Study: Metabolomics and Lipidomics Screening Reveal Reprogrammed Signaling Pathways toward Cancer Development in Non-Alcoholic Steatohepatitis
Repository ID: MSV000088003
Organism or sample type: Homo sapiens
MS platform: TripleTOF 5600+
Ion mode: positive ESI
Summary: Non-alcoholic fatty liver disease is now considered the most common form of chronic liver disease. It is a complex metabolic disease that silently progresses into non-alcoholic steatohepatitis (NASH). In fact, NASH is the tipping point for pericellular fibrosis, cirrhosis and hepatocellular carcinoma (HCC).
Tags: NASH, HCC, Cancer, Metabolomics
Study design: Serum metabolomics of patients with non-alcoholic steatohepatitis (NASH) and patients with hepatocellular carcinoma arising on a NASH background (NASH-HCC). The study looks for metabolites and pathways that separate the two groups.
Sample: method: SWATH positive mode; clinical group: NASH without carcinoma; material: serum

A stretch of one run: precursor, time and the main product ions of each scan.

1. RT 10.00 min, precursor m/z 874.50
851.4905:494 852.0976:314 852.2861:400 852.4707:541 852.6808:401 852.8775:377 853.2844:305 855.5248:267 856.5504:393 857.3375:283 857.5363:265 858.9940:464 859.4776:331 859.5398:276 859.9960:307 860.3491:324 860.4682:292 860.5468:245 860.7489:308 860.9387:292 861.9474:269 862.4609:260 862.7095:360 863.5455:275 866.5374:268 868.5270:554 869.4559:999 869.9478:460 870.4510:341 870.5209:333 870.9579:292 871.3638:293 871.9025:254

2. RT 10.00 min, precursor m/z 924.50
893.8300:370 895.3209:367 895.5787:342 898.5565:341 901.0483:569 901.3398:399 901.5552:552 903.9745:457 904.5811:370 904.7861:568 904.9669:384 905.1651:370 905.3550:385 905.5576:683 906.2740:485 907.2852:401 907.7455:455 908.2751:641 908.5412:499 908.8149:385 909.9570:471 911.7836:329 911.9559:414 912.5454:712 913.5392:899 914.3203:459 914.5374:999 914.9216:372 915.5544:402 916.7623:659 917.5227:545 918.3138:456 918.7548:404 922.0504:359 922.1464:375 922.5652:358

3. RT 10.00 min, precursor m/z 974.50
944.9998:526 945.8639:482 947.0378:702 952.5804:667 953.3307:688 953.4667:484 953.9862:620 954.3608:621 956.0878:600 956.3709:573 956.5720:999 956.8237:485 957.0857:485 957.3274:488 957.5782:995 957.7863:489 957.9675:488 960.0996:863 960.2084:623 960.3481:687 960.5927:734 960.7678:751 961.5191:556 964.1104:578 964.5833:759 965.0952:667 965.3307:559 966.6086:576 966.9684:489 967.2092:535 967.3945:716 967.5706:692 968.5886:559 970.9647:625 971.5943:514 971.9938:624

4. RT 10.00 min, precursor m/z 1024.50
1000.5897:574 1001.5968:588 1003.3862:544 1003.5892:478 1004.8804:447 1005.3753:464 1005.5999:605 1005.9802:497 1006.5226:527 1007.6202:432 1007.8550:400 1009.3548:450 1010.7707:478 1011.6172:385 1013.8321:386 1015.1288:514 1015.8771:385 1016.4109:482 1018.0408:432 1020.1202:419 1020.9453:583 1021.5092:999 1022.5228:900

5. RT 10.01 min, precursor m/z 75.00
53.0034:102 53.0406:40 55.0564:66 58.0611:42 59.0531:999 60.0464:112 60.0821:72 61.0373:176 69.0446:149 72.0808:32

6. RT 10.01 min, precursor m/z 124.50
53.0391:39 55.0562:40 57.0336:35 57.0702:38 58.0286:33 58.0663:701 59.0491:164 59.0743:256 61.0386:56 65.0395:109 66.0468:41 70.0648:129 72.0812:91 73.0652:91 77.0386:76 79.0568:32 80.0500:41 81.0699:64 83.0485:35 84.0813:68 86.0940:92 91.0546:66 93.0326:54 95.0885:39 103.0527:57 107.0816:42 108.0840:32 109.0119:35 114.0672:130 114.0923:65 115.0557:33 116.0678:39 118.0873:999 119.0926:82 121.0275:104 122.0960:53

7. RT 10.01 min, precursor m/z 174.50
65.0396:232 67.0556:235 70.0656:253 73.0633:270 77.0397:331 81.0689:259 84.9577:265 85.0289:232 91.0539:281 95.0862:224 105.0697:324 107.0501:305 116.0636:224 117.0697:241 118.0849:484 120.0831:228 121.0277:364 124.0891:334 128.0532:258 130.0653:848 133.0674:332 135.0426:903 143.0773:387 143.1156:249 146.0613:417 149.0246:997 152.1457:230 156.0435:260 157.0883:306 158.0957:432 159.0750:270 162.1127:999 163.0404:598 167.0659:316 170.0970:280 171.1072:366

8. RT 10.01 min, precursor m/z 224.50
57.0706:107 73.0653:269 77.0393:125 91.0549:120 93.0705:121 119.0856:110 121.0674:119 128.0595:105 129.0700:220 133.0970:116 141.0036:143 144.1030:97 145.1018:133 149.0242:688 150.0299:120 159.0667:324 161.0648:103 165.0575:183 167.0704:387 173.0797:110 175.1374:117 177.0558:174 179.0760:111 183.1071:122 188.0720:144 197.1324:100 203.0541:185 205.1623:614 207.1636:205 213.1544:111 214.0876:115 217.1101:310 218.2138:999 219.1778:205 220.1820:467 222.1122:113

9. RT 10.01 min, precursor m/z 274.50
85.0292:149 121.0286:45 149.0233:999 150.0273:124 205.0842:60 227.1274:75 255.1135:62

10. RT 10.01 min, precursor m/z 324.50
112.8971:59 133.0847:56 174.0917:119 188.0719:57 191.0838:185 197.0782:58 198.0818:66 210.0905:58 211.0887:66 212.0963:181 213.1046:137 215.1138:103 216.1058:140 225.0672:88 226.0753:158 227.0812:83 227.1205:192 228.1156:54 229.0995:81 231.1137:83 239.0826:56 240.0934:185 241.0998:326 242.1040:78 243.1174:59 255.1153:878 256.1194:184 273.1276:64 283.1087:367 284.1111:68 291.1364:58 301.1212:999 302.1221:198 315.1385:149 321.1286:63 322.1285:75

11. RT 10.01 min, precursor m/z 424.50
89.0583:607 112.8945:590 114.8905:342 133.0846:829 147.0619:276 149.0200:445 177.1101:497 207.0341:446 221.0837:677 223.0718:312 253.1446:348 273.1229:436 286.1923:275 287.1463:431 295.1152:281 296.1067:298 305.1581:318 309.1891:318 327.1925:722 341.0193:335 393.0784:379 395.2279:651 401.1531:565 402.1655:384 403.1532:364 406.2121:330 409.0613:699 409.1804:627 410.1947:532 413.2611:628 414.1655:610 414.2719:426 415.2478:999 416.2918:295 417.2007:335 421.2456:428

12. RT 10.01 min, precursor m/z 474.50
89.0586:219 112.8938:117 133.0861:351 147.0659:199 149.0452:104 177.1111:249 207.0312:177 221.0854:306 281.0542:156 288.1596:133 295.1059:134 341.0181:610 342.0173:180 343.0194:214 356.1677:112 369.1228:257 370.1276:107 371.1198:118 393.0931:126 429.0872:316 432.1021:135 441.2708:164 443.2806:129 445.1225:447 446.1221:248 447.1198:181 453.2074:226 455.1911:127 457.2782:169 458.2965:999 459.1761:145 459.2877:308 463.2551:329 464.1851:153 465.2512:124 469.2928:133

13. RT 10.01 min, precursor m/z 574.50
89.0614:278 133.0871:436 177.1126:364 221.1382:94 283.1790:139 329.2094:162 331.2271:99 347.2246:355 355.1344:95 365.2324:244 371.2256:92 546.3257:100 551.3307:113 551.6829:137 553.3041:197 555.2582:137 557.2063:147 558.2966:122 559.3206:132 559.4716:128 560.3316:141 560.4764:92 560.6705:107 561.4846:110 563.2521:999 563.3969:89 564.2551:258 564.3544:144 565.2609:286 566.2816:107 567.2889:348 568.2910:114 569.3138:275 570.2912:92 572.0236:105 572.3409:130

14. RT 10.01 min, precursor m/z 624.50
120.0814:203 133.0872:175 166.0858:233 221.0858:141 281.0534:121 339.2546:118 355.0694:614 356.0729:267 585.3380:113 591.3502:172 602.3450:125 603.3657:201 604.3549:156 607.2807:157 608.3777:147 609.2894:143 610.1834:884 611.1824:446 611.3026:305 612.1831:456 613.1824:214 613.3175:200 614.3296:190 615.4335:186 616.4495:119 617.4774:380 618.4727:148 619.3906:138 619.4838:999 620.2452:328 620.3816:155 620.4944:279 620.7421:233

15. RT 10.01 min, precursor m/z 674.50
133.0851:430 177.0849:336 333.1415:287 341.0163:290 355.1257:980 356.1251:261 429.0868:489 647.3746:304 651.2836:908 652.3094:314 652.4172:277 653.4147:362 654.2971:267 654.7479:335 655.2715:345 655.3412:478 657.3413:999 658.3651:518 659.1966:324 659.3439:327 662.2894:269 663.2600:364 663.4244:838 664.4055:752 666.2907:288 669.3051:339 669.3625:329 670.3031:309 671.3338:717 671.5453:269

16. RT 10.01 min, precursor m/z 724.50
133.0856:171 177.0855:274 371.0981:135 372.1063:82 393.0896:82 654.2596:106 698.7855:122 699.2848:308 699.7810:185 700.2765:132 701.3712:999 701.7650:113 702.3829:387 703.3761:123 705.2638:92 707.4404:551 708.4390:250 709.4293:187 711.3002:103 713.3405:167 714.3193:114 715.3531:397 716.3460:94 717.3632:335 717.7654:94 718.1136:87 718.2454:107 718.4099:225 718.7607:114 719.4116:144 720.7540:93 721.2798:93

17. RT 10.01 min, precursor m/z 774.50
133.0849:449 751.4586:556 752.4575:769 752.8058:344 753.4669:569 757.3666:585 758.2180:692 758.3739:545 759.2238:492 759.3790:919 759.8560:425 760.3623:520 761.4053:881 762.2237:344 762.4324:999 763.4093:560 764.3796:347 765.7293:372 765.9778:320 767.4123:737 767.4668:307 768.4105:322 768.4992:778 769.3849:361 769.5035:441 770.4809:335 771.4270:714 771.8997:335 772.4021:482

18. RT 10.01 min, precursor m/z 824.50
801.3992:392 802.8054:330 803.4019:999 803.9161:461 804.4135:421 804.4982:451 804.6296:363 804.9921:363 805.4208:706 806.4408:383 807.4517:481 808.8252:333 809.3284:432 810.3064:443 810.4795:442 812.4990:334 813.2944:306 814.9600:395 815.2574:354 815.4608:464 816.3010:326 817.4468:326 820.2999:425 821.5054:336 824.5041:358

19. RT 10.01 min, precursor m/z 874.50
644.4514:404 848.9147:407 852.4702:539 852.6796:482 852.8667:480 853.0773:554 853.5181:787 855.4942:378 856.7351:599 856.9023:379 857.1222:394 857.3187:730 858.3397:541 858.5147:437 858.9765:527 859.4781:936 859.9647:775 860.3214:410 860.5441:511 860.7345:850 860.9413:453 861.4444:659 861.9914:542 862.4686:439 863.5314:439 864.5103:381 865.7390:410 867.0422:468 868.3187:442 868.5104:999 869.4419:868 869.9337:855 870.2936:795 870.4491:618 871.0111:516 872.7355:487

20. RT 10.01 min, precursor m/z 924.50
894.4664:377 899.3216:390 902.3572:439 902.5470:439 903.5369:366 903.7656:560 904.1290:340 904.9622:379 905.3345:835 905.4803:318 906.2080:356 906.5570:462 907.2526:380 907.5756:318 908.3185:490 908.4834:318 908.7823:368 909.3224:355 909.9261:331 912.1417:357 912.5342:999 912.7579:342 913.5357:726 913.7828:319 914.3035:456 915.0789:479 915.4730:331 915.8011:478 917.4004:343 917.4780:506 917.7827:591 919.5436:320 920.5557:369 920.6873:345 920.9575:392 921.5470:320

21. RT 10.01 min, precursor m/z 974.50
948.3184:495 950.5673:533 950.7876:610 951.5712:477 952.5379:838 953.0676:669 953.3607:805 955.9904:420 956.3716:594 956.5634:999 956.9064:422 957.1256:534 957.5602:712 959.2564:593 959.9460:459 960.8229:865 961.5193:790 961.5994:501 963.3563:597 963.5851:767 964.3522:484 964.5587:655 964.9635:561 965.7783:579 966.5784:754 968.5740:697 971.3665:443 972.1482:483 972.3581:717

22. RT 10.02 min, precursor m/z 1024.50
992.3588:520 999.8421:432 1000.6171:417 1001.5806:617 1002.1182:692 1002.6124:418 1004.6104:478 1005.1208:385 1005.5635:417 1007.4933:448 1008.8521:417 1009.3910:525 1010.3694:511 1010.8475:386 1014.6097:464 1016.3719:559 1016.6211:495 1016.8810:451 1017.1329:463 1019.3859:388 1019.6186:590 1019.8892:496 1020.1316:670 1020.3940:713 1021.2729:405 1021.4432:486 1021.5202:731 1022.5495:999 1022.8221:501

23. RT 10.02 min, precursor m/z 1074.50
1053.3984:229 1053.8053:192 1054.0789:261 1054.3110:339 1054.5748:381 1054.8230:492 1055.0835:999 1055.3242:936 1055.5830:516 1055.8383:363 1056.0804:351 1056.3906:230 1059.1011:188 1059.3324:217 1059.5287:218 1060.0563:237 1060.3239:297 1060.5902:285 1060.8401:206 1061.0610:230 1061.5858:206 1064.5723:371 1064.8296:516 1065.0911:590 1065.3335:449 1065.5699:710 1065.8413:293 1066.0909:365 1066.3330:231 1066.5773:250 1067.3387:206 1069.0583:206 1069.5824:463 1070.0791:329 1070.3475:214 1070.5746:372

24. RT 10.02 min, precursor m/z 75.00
53.0018:134 53.0406:35 55.0532:76 56.0517:46 59.0502:999 60.0447:49 60.0812:82 61.0359:249 69.0443:179 70.0645:59 72.0834:48

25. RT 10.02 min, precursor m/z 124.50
51.0253:33 55.0549:49 56.0511:44 58.0660:619 59.0480:85 59.0720:175 61.0349:58 65.0391:102 67.0511:38 70.0665:88 72.0814:71 73.0656:76 77.0371:94 78.0356:41 79.0575:52 80.0508:48 81.0721:31 84.0457:49 84.0807:111 84.9590:37 89.0606:75 91.0529:89 92.0526:31 93.0587:101 95.0467:32 107.0750:43 109.0100:34 111.0472:44 114.0659:105 114.0928:42 115.0561:40 118.0867:999 119.0539:33 119.0899:52 121.0295:152 122.0987:44

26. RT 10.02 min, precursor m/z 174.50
70.0644:348 73.0633:211 81.0688:180 84.0793:318 84.9590:170 91.0545:142 93.0662:152 103.0449:260 105.0703:218 107.0830:150 111.0806:143 116.0674:197 118.0863:148 120.0781:224 121.0253:183 121.0622:173 130.0644:999 131.0683:263 132.0792:279 133.0649:275 135.0438:421 143.1178:184 145.0546:153 146.0575:237 148.0679:192 149.0226:781 150.0279:177 156.0845:170 157.0885:320 158.0944:214 162.0544:158 162.1105:804 163.0382:305 163.1236:207 168.1329:187 170.0937:339

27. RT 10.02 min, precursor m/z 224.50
73.0641:164 77.0384:105 91.0527:114 93.0677:117 117.0660:92 121.0653:210 129.0704:131 131.1049:157 137.0935:105 144.0990:99 145.1001:105 149.0226:708 150.0264:114 159.0640:313 160.9887:196 161.1329:97 162.0723:110 165.0551:182 167.0708:251 177.0547:107 177.1281:113 200.1998:139 203.0539:267 205.1567:516 207.1624:163 211.1092:171 213.1516:121 214.0930:159 217.1049:244 217.1616:179 218.2117:999 219.1717:210 219.2143:119 220.1808:291 221.1812:100 222.1137:123

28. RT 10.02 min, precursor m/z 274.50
85.0290:112 121.0294:36 149.0230:999 150.0259:141 205.0869:57 227.1240:108 241.0940:43 251.0390:43 255.1131:85

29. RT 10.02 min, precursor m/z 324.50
136.0740:50 148.0755:57 169.0788:47 173.0751:50 174.0902:90 187.0911:56 190.0890:58 191.0818:210 197.0695:59 198.0766:99 210.0889:92 211.0893:74 212.0934:131 213.1007:194 215.1154:116 216.1036:152 225.0656:80 226.0720:252 227.0800:109 227.1162:126 228.1168:82 229.0975:98 231.1119:87 237.0992:55 240.0910:167 241.0966:700 242.0993:171 243.1097:58 255.1125:803 256.1112:184 257.1281:58 283.1083:735 284.1113:160 301.1191:999 302.1232:350 315.1361:126

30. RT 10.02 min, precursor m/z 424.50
89.0589:530 112.8937:582 114.8907:272 131.0623:326 133.0848:584 147.0703:268 177.1099:424 207.0335:787 221.0835:776 223.0770:267 247.1324:270 281.0534:409 295.0994:589 296.1040:351 297.0967:294 341.0179:286 355.1269:278 377.1017:538 381.2250:379 385.1550:482 393.0846:549 401.1530:294 402.1830:292 405.1953:359 407.1961:676 409.0561:431 409.1767:809 411.0578:347 413.2630:381 414.2366:350 415.1400:332 415.2472:999 416.0988:429 417.1941:783 419.2159:317 421.2326:469

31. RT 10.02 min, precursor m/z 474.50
89.0605:325 133.0874:468 147.0670:232 177.1143:257 207.0317:186 221.0868:278 278.1766:154 281.0525:203 288.1571:174 295.1053:274 341.0204:742 342.0211:297 343.0159:152 355.1550:232 369.1249:316 370.1295:241 429.0932:679 430.0903:222 431.0866:187 441.2654:151 445.1189:773 446.1238:395 447.1254:243 453.2158:402 455.2358:211 455.3091:153 458.2995:999 459.1940:150 459.2988:396 462.1497:163 463.2523:397 464.1953:226 465.2094:155 465.2679:182 470.2611:209 471.2695:326

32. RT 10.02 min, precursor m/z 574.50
89.0603:340 133.0883:603 177.1113:366 311.1992:112 329.2141:109 347.2218:679 348.2246:172 365.2365:440 371.2295:128 415.2547:150 507.2731:134 541.2696:114 547.3318:214 551.3360:215 551.6647:116 552.2235:190 553.2572:137 553.3322:186 555.2556:161 558.3002:299 559.2635:283 559.3212:121 559.4834:108 560.3439:245 560.6779:133 562.3383:108 563.2463:999 564.2451:247 564.3686:184 565.2529:209 566.0089:134 566.3290:255 567.2820:243 569.3021:247 571.4442:108 572.0271:113

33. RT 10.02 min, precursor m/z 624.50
89.0586:124 120.0797:136 133.0842:214 166.0848:196 221.0822:134 355.0677:612 356.0713:254 357.0629:134 587.3183:119 601.2085:275 603.3549:137 604.3590:154 606.3630:188 607.2722:313 608.3764:155 609.2999:114 610.1780:999 610.3645:126 611.1850:664 611.3197:355 612.1833:411 612.3193:115 613.1772:253 613.3219:203 614.3299:125 615.4475:190 617.2200:125 617.4623:357 618.4783:204 619.3777:200 619.4892:723 620.2443:183 620.3787:249 620.4868:292 620.7449:150 621.2417:115

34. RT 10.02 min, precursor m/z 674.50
133.0840:274 177.0866:190 221.0833:147 323.0965:190 355.1283:999 429.0899:241 430.0865:173 643.3571:150 647.3859:413 648.3915:213 651.2950:325 652.3989:196 653.4098:157 654.2394:179 654.3175:190 655.2830:179 656.3262:196 657.3463:715 658.3503:338 662.2612:164 663.4089:733 664.4117:747 665.4224:210 669.3015:199 669.3676:278 670.3103:148 670.3559:233 671.3138:364 671.3657:148

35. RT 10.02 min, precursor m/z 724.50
89.0600:192 112.8971:110 120.0811:128 133.0859:290 177.0965:286 324.1598:152 371.1004:207 377.1128:118 393.0877:110 595.1962:131 698.7794:127 699.2872:147 699.7747:123 700.7840:128 701.3705:999 702.3741:385 703.3950:151 704.3420:122 705.2294:133 707.4440:400 708.4455:343 709.2255:113 711.3115:110 712.3364:110 713.2706:110 713.3407:339 714.3018:143 715.3513:254 716.3391:100 716.8348:101 717.3684:312 718.2529:111 718.3708:206 718.4276:120 720.4360:124 722.4116:134

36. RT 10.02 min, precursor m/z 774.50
177.1110:201 749.2536:243 750.4728:237 751.2839:258 751.4733:495 751.7164:257 752.4692:401 753.1265:238 753.4684:210 754.4887:211 754.9762:216 755.3240:252 757.3610:381 758.2255:368 758.3700:211 759.2137:225 759.3879:348 760.2263:246 760.3712:239 761.4017:424 762.4537:999 763.4517:437 764.3057:273 768.4984:936 769.5034:288 770.5266:294 770.9479:233 771.4026:517

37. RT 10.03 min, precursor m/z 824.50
794.4714:734 794.9931:594 801.4001:940 803.4147:961 803.8864:999 804.4918:901 804.9939:659 805.4258:998 806.4384:740 807.4843:741 808.2823:718 809.3524:960 809.7484:598 810.4819:602 811.2490:598 813.3275:784 813.8928:625 814.3021:719 814.4840:585 814.9613:583 815.9286:665 816.3132:686 816.4849:765 816.9617:702 817.4274:582

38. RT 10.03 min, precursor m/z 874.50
850.4729:390 851.3242:454 852.2632:411 852.4690:551 852.6599:618 854.5231:465 856.9335:445 857.1229:531 857.4585:434 858.9724:999 859.4897:918 859.9885:489 860.3372:381 860.5269:629 860.7256:467 860.9236:403 861.1361:445 861.4745:642 861.7003:391 861.9522:402 862.2917:402 862.4636:392 865.3174:643 865.7255:390 866.3130:469 867.4202:393 868.4956:962 869.4476:744 869.5210:394 869.9434:667 870.3011:436 870.4567:821 870.5291:526 871.5199:438 871.9216:544 874.5126:525

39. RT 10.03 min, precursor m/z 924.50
894.5618:320 897.5154:380 901.3882:840 901.9696:519 902.1555:347 903.5186:486 903.7853:344 904.5510:486 904.7715:485 905.5649:486 905.7684:452 906.2559:438 906.4737:311 907.3579:556 908.5693:486 909.3373:593 909.5505:465 909.7458:706 910.5519:558 911.4949:371 911.9690:324 912.5552:999 913.5329:558 914.1696:326 914.3561:663 915.1057:347 915.5565:302 916.9462:303 917.5035:710 917.9688:430 918.4795:513 922.0012:338 922.5500:516

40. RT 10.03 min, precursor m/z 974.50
938.3018:557 938.7776:557 944.3338:472 945.7873:473 946.3311:628 946.8015:540 951.3380:584 952.8275:541 953.1040:476 953.5700:998 953.8483:717 954.3477:587 954.9980:477 955.5794:500 956.5367:653 956.6053:999 957.1908:542 957.4285:524 957.5718:610 958.3292:629 958.5775:543 960.5889:588 960.8322:563 961.5052:656 961.8940:650 964.1059:503 964.6077:566 964.8553:849 967.0638:546 969.3391:524 969.5946:461 972.8405:480
